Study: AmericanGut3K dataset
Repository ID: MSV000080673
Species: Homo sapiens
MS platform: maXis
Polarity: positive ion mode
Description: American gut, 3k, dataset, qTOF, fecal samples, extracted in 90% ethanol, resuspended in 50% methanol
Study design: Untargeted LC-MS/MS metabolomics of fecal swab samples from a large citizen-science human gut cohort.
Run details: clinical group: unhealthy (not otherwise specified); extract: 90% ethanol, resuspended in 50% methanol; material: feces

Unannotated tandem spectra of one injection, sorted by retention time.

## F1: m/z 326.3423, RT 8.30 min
98.985=6.4;103.060=7.4;213.168=9.0;245.200=7.4;282.328=8.6;284.293=6.9;286.282=8.6;286.302=10.0;324.331=15.5;326.344=100.0

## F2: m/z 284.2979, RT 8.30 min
83.086=8.5;85.099=7.7;109.064=6.4;109.101=6.1;125.098=4.5;170.183=7.2;177.113=6.6;243.291=4.5;265.121=9.0;284.296=100.0

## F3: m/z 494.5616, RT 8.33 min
83.084=14.8;115.076=10.2;116.998=14.1;151.015=9.5;228.209=10.0;248.201=12.3;267.166=17.4;373.313=17.1;431.730=9.7;494.567=100.0

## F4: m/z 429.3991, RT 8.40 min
109.102=100.0;110.104=5.9;127.113=20.9;247.013=5.9;267.264=4.8;285.290=5.4;393.369=13.0;394.379=13.4

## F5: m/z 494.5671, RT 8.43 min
95.084=4.6;146.115=6.8;163.151=5.0;184.072=5.0;215.169=4.8;270.323=6.4;325.307=9.9;492.341=6.4;492.544=11.5;494.563=100.0

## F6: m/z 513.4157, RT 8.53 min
511.363=82.6;513.412=100.0

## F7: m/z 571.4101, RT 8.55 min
115.112=20.4;117.092=6.4;173.152=17.5;175.138=4.3;214.157=8.0;231.203=6.0;243.180=4.2;569.401=100.0;571.417=15.8

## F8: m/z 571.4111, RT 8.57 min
115.112=50.6;117.090=15.5;173.156=42.1;185.135=22.9;214.157=13.4;227.204=21.3;231.192=15.7;233.173=23.3;243.175=19.7;569.405=100.0

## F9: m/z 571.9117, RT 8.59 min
81.030=20.2;115.112=35.0;117.091=33.3;173.156=45.9;214.154=16.8;227.200=54.5;231.199=22.8;233.174=32.4;569.404=100.0;570.408=35.0

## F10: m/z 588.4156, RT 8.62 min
87.048=5.5;89.061=11.7;199.173=5.3;227.202=100.0;228.206=13.4;303.171=5.7;311.293=6.0;585.434=16.7;585.914=7.8;586.429=10.8

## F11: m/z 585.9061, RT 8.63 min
177.109=8.2;199.139=9.4;199.165=6.6;227.201=100.0;228.202=11.4;345.349=7.0;465.394=6.6;582.901=15.1;583.427=10.8;585.906=20.5

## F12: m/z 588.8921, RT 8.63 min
87.043=7.0;109.103=5.3;199.170=10.3;227.203=100.0;228.206=14.3;585.423=6.7;585.912=19.5;586.411=17.9;586.922=7.5;588.886=38.6

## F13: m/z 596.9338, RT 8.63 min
133.085=12.2;199.171=9.1;227.201=100.0;228.205=8.9;310.311=8.2;339.325=87.0;340.328=19.8;577.457=15.7;594.493=10.9;595.406=9.4

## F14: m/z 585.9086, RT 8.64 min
199.168=7.3;203.162=4.7;227.203=100.0;228.207=14.8;255.229=12.9;283.267=4.9;345.352=5.3;582.906=7.0;583.407=6.7;585.908=18.8

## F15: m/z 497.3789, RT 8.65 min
98.985=6.5;200.173=3.4;233.241=3.7;267.168=3.9;494.316=3.5;494.567=37.1;495.237=3.6;495.417=3.8;495.571=28.9;497.381=100.0

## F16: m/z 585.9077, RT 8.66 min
81.076=4.5;109.102=4.5;117.091=5.6;183.172=5.0;199.171=5.5;227.201=100.0;228.202=16.0;255.235=5.9;583.413=6.0;585.908=29.6

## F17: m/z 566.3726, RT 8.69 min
175.134=7.8;227.200=100.0;228.207=17.7;255.226=8.1;282.282=21.0;283.264=9.2;310.313=19.5;563.905=8.0;564.407=23.2;566.374=94.7

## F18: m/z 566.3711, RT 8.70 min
183.177=7.2;227.201=52.9;228.205=6.7;282.285=5.3;310.310=7.7;327.345=5.5;563.905=9.5;564.354=6.6;564.394=13.9;566.372=100.0

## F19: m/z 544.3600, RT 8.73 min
117.089=9.2;160.077=12.3;226.174=6.5;227.200=45.2;302.203=8.1;313.199=6.2;323.218=8.3;337.277=6.9;542.374=7.9;544.357=100.0

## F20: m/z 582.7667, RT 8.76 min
86.060=100.0;117.094=59.2;133.102=44.1;175.142=25.7;185.067=30.3;303.165=27.0;345.371=30.3;403.402=38.8;419.399=26.3;561.469=26.3

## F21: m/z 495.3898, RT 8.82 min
87.044=12.1;98.985=100.0;100.989=5.2;156.991=5.5;267.170=10.2;271.317=7.1;435.374=5.7;436.368=8.0;437.235=7.9;457.342=7.9

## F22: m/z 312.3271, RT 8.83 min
83.086=6.7;141.104=9.6;239.152=9.0;246.193=9.3;265.240=7.2;270.279=12.2;307.798=4.6;312.329=100.0

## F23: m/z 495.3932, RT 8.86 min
87.043=14.9;98.984=100.0;116.996=10.4;153.004=6.2;177.110=6.2;267.178=18.9;319.228=6.6;435.357=22.9;445.838=8.2;493.560=11.0

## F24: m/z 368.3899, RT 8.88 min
117.096=15.7;144.127=7.0;144.141=9.4;228.230=5.5;366.298=5.2;366.371=6.8;368.392=100.0

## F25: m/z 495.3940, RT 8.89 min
98.985=100.0;99.081=5.3;116.996=18.1;187.039=5.3;258.268=6.2;267.176=6.9;435.362=16.9;436.361=7.7;457.356=7.2;493.540=7.5

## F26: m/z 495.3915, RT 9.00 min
87.050=6.8;98.984=100.0;145.087=6.4;179.191=6.4;208.206=9.3;267.174=11.9;267.211=6.8;368.663=8.5;435.361=51.1;436.367=13.8

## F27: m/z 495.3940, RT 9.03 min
87.044=6.0;98.984=100.0;116.995=10.6;255.241=7.0;267.173=20.3;268.178=5.6;435.356=22.8;436.377=5.6;457.347=5.2;493.548=6.6

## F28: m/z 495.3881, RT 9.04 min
87.044=9.6;89.061=13.9;98.984=100.0;116.994=13.9;255.245=11.4;267.166=28.5;283.268=7.3;324.271=5.9;435.355=21.4;457.343=14.6

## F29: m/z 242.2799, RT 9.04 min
79.056=29.3;84.044=41.5;85.101=100.0;107.064=30.5;181.117=30.5

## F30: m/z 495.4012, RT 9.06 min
98.985=100.0;103.075=6.6;267.087=10.6;267.168=8.8;435.352=7.8;435.386=5.8;436.365=12.6;457.339=9.1;483.881=5.5;492.960=6.2

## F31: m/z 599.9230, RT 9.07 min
115.076=9.6;135.115=9.6;227.201=100.0;228.203=19.9;242.155=12.0;255.234=87.5;293.792=9.6;297.096=10.9;403.461=9.6;599.922=24.2

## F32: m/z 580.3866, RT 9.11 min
108.138=6.3;227.200=30.9;255.233=32.3;278.218=8.0;282.278=8.8;284.265=5.9;349.271=6.2;577.926=11.0;578.410=7.6;580.390=100.0

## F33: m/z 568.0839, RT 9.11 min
281.297=14.3;282.280=100.0;283.282=17.2;299.309=22.9;309.332=15.7;310.312=86.6;311.314=16.0;327.338=14.1;565.568=78.7;566.572=29.3

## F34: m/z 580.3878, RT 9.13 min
87.047=11.2;186.126=19.3;227.201=19.0;228.200=14.1;255.228=16.9;283.265=13.6;296.235=11.9;577.910=12.9;578.464=11.2;580.393=100.0

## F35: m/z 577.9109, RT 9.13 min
117.093=83.1;175.135=58.2;227.202=100.0;255.232=67.6;256.241=26.7;277.230=27.6;575.380=46.2;575.424=41.8;576.385=52.0;577.907=41.8

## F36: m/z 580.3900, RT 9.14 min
117.094=17.9;175.136=14.0;215.146=16.4;227.203=9.9;255.233=19.0;313.263=12.6;327.341=12.5;331.230=10.1;578.422=10.1;580.389=100.0

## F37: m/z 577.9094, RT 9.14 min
175.136=100.0;215.150=81.0;227.205=78.1;255.230=83.2;282.277=70.1;295.235=59.1;487.312=49.6;575.397=64.9;576.380=82.5;577.911=57.7

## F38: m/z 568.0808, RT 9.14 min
281.294=17.4;282.280=100.0;283.280=17.1;299.304=20.0;309.327=9.0;310.310=84.8;311.313=16.9;327.334=16.5;565.569=80.3;566.570=41.1

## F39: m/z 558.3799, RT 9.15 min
87.045=16.7;124.087=37.9;203.132=7.1;227.202=42.7;255.232=26.4;433.408=6.7;504.344=6.7;556.355=14.3;556.402=19.7;558.376=100.0

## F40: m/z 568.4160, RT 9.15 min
117.094=12.3;282.280=100.0;283.286=38.6;299.305=31.3;309.327=14.0;310.312=93.1;311.317=12.5;327.338=19.4;565.568=95.7;566.568=40.3

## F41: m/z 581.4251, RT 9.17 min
115.075=100.0;216.887=57.9;227.203=47.3;255.233=96.0;311.300=53.9;324.295=90.8;367.352=85.5;367.394=50.0;368.363=82.9;579.249=80.2

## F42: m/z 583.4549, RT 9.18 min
117.090=14.2;233.177=11.6;244.164=6.5;255.233=8.4;273.191=9.1;291.224=7.9;297.289=7.5;580.396=19.6;580.891=6.9;583.461=100.0

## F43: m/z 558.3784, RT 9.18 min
124.087=100.0;135.120=23.2;215.166=21.5;227.203=25.4;242.248=26.5;255.229=27.1;367.354=49.7;555.431=35.9;556.365=33.7;558.375=75.1

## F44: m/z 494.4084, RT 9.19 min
98.984=100.0;116.993=9.1;267.172=9.0;435.359=23.6;436.375=4.8

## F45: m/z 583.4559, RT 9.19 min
117.092=14.6;215.146=6.7;233.180=4.0;580.889=6.3;581.440=100.0;583.458=90.5

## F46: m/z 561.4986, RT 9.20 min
124.088=24.3;227.200=59.2;228.206=12.2;281.297=24.0;282.281=100.0;309.330=18.7;310.309=85.6;327.335=12.0;367.357=28.8;559.378=65.2

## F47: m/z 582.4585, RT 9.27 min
83.090=94.2;117.085=73.1;135.113=69.2;149.137=84.6;165.127=69.2;186.132=94.2;255.238=82.6;283.271=75.0;284.269=100.0;580.557=71.1

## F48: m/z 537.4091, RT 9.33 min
198.909=17.5;256.232=13.3;264.274=11.7;268.259=11.0;282.279=100.0;283.285=33.7;419.380=11.3;491.384=12.9;499.217=11.0;537.408=44.7

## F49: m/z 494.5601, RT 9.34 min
89.060=5.8;98.985=100.0;116.992=6.0;123.101=6.0;264.272=5.8;267.182=12.2;435.358=18.4;436.365=13.2;489.809=7.2;494.564=58.6

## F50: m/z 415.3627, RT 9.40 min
138.069=7.3;145.099=16.6;150.069=31.4;151.076=100.0;163.116=7.7;191.114=8.6;192.107=7.3;215.148=7.7;399.352=8.0;411.376=8.4

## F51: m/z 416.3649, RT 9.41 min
150.067=12.8;151.076=100.0;152.084=15.8;163.111=5.0;177.091=7.3;191.106=19.2;201.175=5.7;205.126=18.5;206.129=4.3;416.366=95.5

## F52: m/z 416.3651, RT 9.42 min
150.067=11.5;151.076=100.0;152.081=7.1;164.084=4.8;177.092=7.5;191.110=18.3;205.125=7.7;416.366=86.9

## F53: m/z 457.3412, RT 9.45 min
115.077=5.2;117.079=5.2;209.171=4.2;282.184=4.9;342.201=5.9;412.272=4.2;455.400=7.6;457.346=100.0

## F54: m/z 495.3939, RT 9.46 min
87.045=8.7;98.985=100.0;267.171=20.9;268.184=4.0;435.357=20.9;436.355=9.2;437.129=4.3;457.354=5.0;492.549=4.3;493.226=7.5

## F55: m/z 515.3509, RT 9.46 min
98.986=55.5;141.161=27.0;236.236=23.8;256.264=89.7;324.286=23.8;383.369=25.4;469.315=23.0;494.487=47.6;495.496=100.0;512.503=26.2

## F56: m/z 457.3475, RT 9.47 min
153.005=3.3;171.011=4.6;223.079=3.7;287.135=3.0;394.240=4.4;402.321=7.9;441.314=5.5;454.036=3.9;455.312=4.8;457.342=100.0

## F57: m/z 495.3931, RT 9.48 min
87.045=7.7;89.058=5.4;98.985=100.0;267.170=12.6;413.345=4.5;435.359=18.4

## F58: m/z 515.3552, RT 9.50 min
98.985=18.6;188.106=8.3;252.269=12.9;258.051=9.3;288.289=7.5;435.217=7.8;458.204=8.0;512.512=13.7;513.332=13.2;515.356=100.0

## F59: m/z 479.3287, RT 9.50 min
98.985=100.0;116.995=10.2;227.197=5.6;267.174=16.8;311.135=8.8;406.748=5.2;435.353=9.2;436.371=6.9;437.352=7.2;479.324=33.4

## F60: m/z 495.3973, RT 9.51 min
87.045=5.9;98.985=100.0;116.994=9.5;255.228=6.3;267.174=10.8;279.157=5.5;435.363=26.3;436.372=7.5;437.373=7.7;457.352=6.9

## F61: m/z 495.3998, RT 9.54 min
98.984=100.0;116.994=13.2;171.016=4.9;252.127=5.2;267.171=13.9;291.297=4.8;379.780=4.5;435.354=23.0;436.370=9.7;457.341=6.2

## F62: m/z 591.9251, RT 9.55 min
87.039=28.0;147.116=26.6;171.141=25.2;227.198=30.8;233.172=24.5;255.231=39.2;283.266=50.3;310.315=100.0;589.417=32.2;590.355=27.3

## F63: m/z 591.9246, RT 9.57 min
79.112=30.3;102.068=24.9;141.171=22.4;175.135=50.3;227.202=75.8;283.267=100.0;310.312=55.2;311.318=38.8;435.366=21.2;552.486=22.4

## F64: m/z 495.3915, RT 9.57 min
85.104=5.8;98.984=100.0;100.990=6.9;116.995=9.3;267.171=20.5;435.356=12.4;436.365=6.7;457.346=16.0;492.511=4.1;493.245=4.1

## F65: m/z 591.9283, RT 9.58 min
79.056=31.7;89.056=21.1;117.095=21.7;139.109=21.1;283.269=100.0;309.324=19.9;310.307=35.4;589.362=29.2;590.389=32.3;591.925=39.1

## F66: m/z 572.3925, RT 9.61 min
227.205=10.4;255.232=11.8;536.555=10.2;552.538=19.9;569.309=16.5;569.457=12.2;569.917=13.1;570.436=12.0;570.549=36.2;572.393=100.0

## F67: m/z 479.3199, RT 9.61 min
98.985=100.0;116.994=5.9;267.167=15.8;435.354=21.2;460.287=4.9;476.280=5.3;477.289=4.5

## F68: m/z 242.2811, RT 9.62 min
85.097=4.1;199.858=4.9;242.284=100.0

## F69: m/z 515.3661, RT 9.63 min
79.008=62.5;80.976=76.8;169.099=51.8;190.890=80.3;284.296=55.3;320.306=55.3;473.731=51.8;497.483=53.6;512.395=100.0;513.330=64.3

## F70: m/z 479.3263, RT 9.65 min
98.985=100.0;99.972=5.7;99.987=5.1;116.993=9.2;227.202=8.5;267.176=10.7;268.172=5.7;435.358=11.0;436.362=6.2;479.322=98.0

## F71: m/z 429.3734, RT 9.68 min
137.096=9.7;163.113=9.4;165.092=75.1;167.836=4.1;191.110=7.9;203.140=5.8;205.127=15.6;219.136=8.2;427.302=25.5;429.376=100.0

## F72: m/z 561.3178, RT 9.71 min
106.033=7.6;124.087=31.1;282.285=9.4;309.327=11.1;310.310=11.6;515.314=13.4;559.384=64.2;559.433=11.6;559.517=25.0;561.322=100.0

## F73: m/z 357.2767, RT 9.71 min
119.089=63.0;169.101=63.0;201.131=66.7;201.159=57.4;201.172=66.7;211.145=53.7;227.145=100.0;229.200=59.3;253.136=51.8;355.251=81.5

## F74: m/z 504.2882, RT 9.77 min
121.062=27.7;193.208=30.9;319.107=32.5;371.243=24.4;400.249=24.4;457.277=67.5;457.968=28.5;501.303=30.9;501.341=35.8;504.289=100.0

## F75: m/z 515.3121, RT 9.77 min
87.046=78.4;144.081=67.6;172.113=78.4;302.313=54.1;357.159=73.0;471.338=67.6;495.451=91.9;497.334=100.0;512.524=59.5;513.461=100.0

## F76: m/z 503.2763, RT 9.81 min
117.095=8.4;168.072=9.6;337.212=10.2;399.255=10.2;415.136=8.1;457.283=29.4;497.886=11.1;500.385=9.0;501.333=19.8;503.281=100.0

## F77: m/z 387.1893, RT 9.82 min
129.068=50.7;133.088=37.7;249.889=47.8;287.123=39.2;327.208=42.0;339.345=43.5;352.085=42.0;372.230=56.5;385.272=100.0

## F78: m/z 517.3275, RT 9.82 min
299.048=6.2;344.999=5.7;380.843=6.8;383.245=5.3;479.326=14.8;480.329=4.4;508.461=6.6;514.350=4.4;515.360=100.0

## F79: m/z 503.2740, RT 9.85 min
140.050=27.1;157.120=25.2;399.193=23.4;415.058=28.0;449.206=23.4;457.286=100.0;458.281=22.4;476.306=29.0;495.121=33.7;500.534=29.9

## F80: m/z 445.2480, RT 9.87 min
143.953=8.6;209.013=6.1;319.083=9.4;399.221=8.3;399.247=10.0;400.231=6.4;443.253=9.2;443.299=14.2;443.329=26.4;445.242=100.0

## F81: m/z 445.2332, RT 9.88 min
95.079=32.5;141.167=23.1;165.100=32.5;191.156=29.1;192.865=21.4;341.188=27.4;370.262=19.7;399.235=76.9;443.292=100.0;443.335=97.5

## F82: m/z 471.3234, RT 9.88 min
87.045=8.4;133.976=5.5;165.163=7.5;219.810=5.5;255.231=10.7;318.809=8.4;427.320=7.2;468.557=9.3;469.102=5.8;471.328=100.0

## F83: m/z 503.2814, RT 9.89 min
87.048=8.7;311.213=10.6;402.234=6.2;411.274=6.2;457.267=11.8;458.291=8.7;498.067=9.0;500.254=6.5;501.323=6.5;503.281=100.0

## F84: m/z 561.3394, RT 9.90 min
89.048=12.1;124.088=20.8;165.119=11.4;282.280=16.4;377.146=9.7;457.279=23.8;495.290=12.1;515.323=19.1;559.382=100.0;559.523=22.5

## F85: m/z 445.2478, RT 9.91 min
121.102=6.7;183.065=7.2;230.779=6.5;273.165=5.6;339.099=7.0;371.217=6.3;399.245=16.9;442.406=6.0;443.342=29.5;445.243=100.0

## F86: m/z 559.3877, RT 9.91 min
87.045=8.4;252.108=7.6;310.908=6.6;411.276=9.9;515.329=9.1;556.380=7.3;556.888=7.6;557.402=11.6;557.435=6.8;559.384=100.0

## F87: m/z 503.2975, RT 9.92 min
165.101=100.0;291.221=70.3;319.137=70.3;319.170=83.8;346.275=67.6;445.230=67.6;459.358=100.0;485.339=70.3;500.363=73.0;501.339=100.0

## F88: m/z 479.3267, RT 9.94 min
98.984=12.1;116.990=4.1;124.937=8.5;142.948=3.6;227.201=4.5;268.172=4.4;351.350=4.5;437.141=3.3;457.397=3.5;479.322=100.0

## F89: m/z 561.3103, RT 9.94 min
264.266=9.5;282.280=17.1;310.315=10.3;311.295=11.0;341.914=12.0;515.327=12.2;546.525=12.2;559.329=10.8;559.381=100.0;559.512=26.4

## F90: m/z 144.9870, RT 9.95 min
121.967=100.0;122.962=6.2;131.963=15.6;135.987=4.6

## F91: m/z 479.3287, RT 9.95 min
98.984=27.1;124.940=13.6;125.095=4.2;133.088=4.4;178.162=5.8;239.148=3.9;267.165=5.8;312.137=4.2;435.361=4.8;479.324=100.0

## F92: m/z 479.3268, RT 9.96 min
98.985=45.9;177.116=9.6;227.195=13.1;255.273=8.5;267.174=7.4;283.262=7.4;311.133=17.8;459.285=7.6;467.927=9.8;479.326=100.0

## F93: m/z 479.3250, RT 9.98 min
98.985=25.8;123.116=4.9;227.203=5.5;266.168=5.1;311.146=7.2;312.142=4.9;329.147=3.9;446.250=5.9;477.301=4.3;479.323=100.0

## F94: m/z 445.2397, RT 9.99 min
227.074=9.9;341.200=6.9;353.223=8.0;398.798=12.1;398.943=8.5;399.232=18.4;400.247=6.6;443.263=14.6;443.305=31.3;445.239=100.0

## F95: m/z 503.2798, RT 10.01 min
146.115=5.6;334.979=8.0;399.232=6.6;411.273=11.0;457.286=8.8;466.189=5.6;475.288=6.0;500.483=7.0;501.338=12.0;503.282=100.0

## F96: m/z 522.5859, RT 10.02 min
90.977=44.9;123.114=38.5;124.938=52.6;227.201=97.4;228.203=51.3;278.266=56.4;466.277=41.0;479.317=100.0;519.256=61.5;520.596=48.7

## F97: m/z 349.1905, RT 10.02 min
117.960=100.0;151.149=42.2;183.183=31.2;199.058=32.8;304.260=25.0;347.149=78.1;347.188=34.4;347.259=37.5

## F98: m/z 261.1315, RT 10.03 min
90.981=15.3;140.038=7.0;233.073=5.2;261.129=100.0

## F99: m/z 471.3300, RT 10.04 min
89.059=7.0;90.062=6.4;137.090=6.4;305.865=4.6;411.145=6.8;426.284=7.4;451.378=4.4;467.017=5.2;468.345=4.8;471.333=100.0

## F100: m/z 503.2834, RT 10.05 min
321.047=4.9;323.092=8.3;336.988=5.3;357.261=4.5;457.284=15.9;458.240=4.2;500.488=6.0;501.276=8.1;501.302=9.5;503.282=100.0
